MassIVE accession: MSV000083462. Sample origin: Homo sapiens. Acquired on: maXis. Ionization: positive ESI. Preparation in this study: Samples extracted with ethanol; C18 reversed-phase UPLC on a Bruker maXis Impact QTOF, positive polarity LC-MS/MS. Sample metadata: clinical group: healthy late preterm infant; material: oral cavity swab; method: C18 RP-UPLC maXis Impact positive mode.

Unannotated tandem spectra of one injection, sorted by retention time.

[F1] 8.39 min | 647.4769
MZ	RelativeIntensity
337.1095	1000
338.1137	92
647.4792	328

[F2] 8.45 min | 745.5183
MZ	RelativeIntensity
177.1148	7
309.2834	27
310.2877	22
311.2863	19
337.1133	12
365.1437	7
743.5139	19
745.5180	1000

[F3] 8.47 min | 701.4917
MZ	RelativeIntensity
309.2919	10
310.2843	18
311.2919	13
337.1095	9
365.1414	21
407.0446	6
493.3398	5
698.4526	5
699.4791	15
701.4908	1000

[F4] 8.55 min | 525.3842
MZ	RelativeIntensity
209.0833	12
211.0966	22
313.2797	17
337.1065	15
522.6105	24
523.3680	132
523.6123	13
525.3832	1000

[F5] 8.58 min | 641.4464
MZ	RelativeIntensity
99.0821	11
117.0924	33
157.1019	11
175.1342	23
233.1790	12
297.2842	14
305.1605	23
325.2023	92
326.2049	12
337.1056	61
338.1156	15
389.2581	14
447.2974	23
505.3428	18
563.3860	19
638.4299	12
639.4446	22
641.4451	1000

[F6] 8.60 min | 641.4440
MZ	RelativeIntensity
117.0913	31
175.1348	12
233.1819	8
325.2026	59
326.2047	9
331.2135	16
337.1092	44
389.2567	11
447.3018	16
505.3381	11
563.3805	12
564.3897	9
621.4258	14
638.4202	9
638.9309	9
639.3745	9
639.4459	12
641.4445	1000

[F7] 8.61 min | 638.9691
MZ	RelativeIntensity
117.0916	493
133.0860	133
175.1358	412
186.1278	206
233.1804	186
303.1457	139
305.1650	137
313.2028	144
325.2015	859
331.2102	148
337.1095	1000
389.2541	340
447.3008	275
505.3372	240
563.3787	283
621.4313	148
635.4178	134
637.4432	164

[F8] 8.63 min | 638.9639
MZ	RelativeIntensity
117.0929	414
157.1089	123
175.1335	475
186.1266	211
233.1776	265
313.2002	153
325.2014	1000
331.2141	214
337.1086	866
365.3502	147
389.2605	251
447.2937	286
448.2986	132
505.3457	375
563.3845	161
635.4880	270
636.4537	124
637.4238	141

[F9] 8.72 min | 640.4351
MZ	RelativeIntensity
115.0769	48
133.0868	39
305.1608	73
311.1917	26
317.1719	28
325.1619	38
325.2014	171
326.2053	36
337.1096	200
338.1109	44
387.2389	31
563.3820	25
621.4334	31
637.3555	26
637.4225	41
637.5056	101
638.4863	30
640.4365	1000

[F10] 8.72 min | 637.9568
MZ	RelativeIntensity
89.0617	173
115.0757	620
117.0907	149
133.0889	143
215.1583	132
233.0792	127
325.2036	1000
326.2086	196
337.1074	960
338.1107	339
634.4703	234
634.9413	244
635.4347	462
635.4947	501
636.4357	193

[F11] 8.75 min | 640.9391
MZ	RelativeIntensity
115.0760	79
117.0889	44
157.1221	47
283.2635	34
305.1582	90
317.1782	36
325.2016	283
326.2204	42
337.1092	252
338.1089	74
638.5134	49
639.4330	109
640.9340	1000

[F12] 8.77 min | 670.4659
MZ	RelativeIntensity
117.0928	34
157.1225	14
175.1348	26
186.1277	13
255.1632	11
313.2044	20
325.2053	21
337.1115	20
365.1433	26
371.2489	11
389.2627	19
447.3014	25
505.3382	26
563.3785	16
667.4592	23
667.5225	33
668.5140	11
670.4647	1000
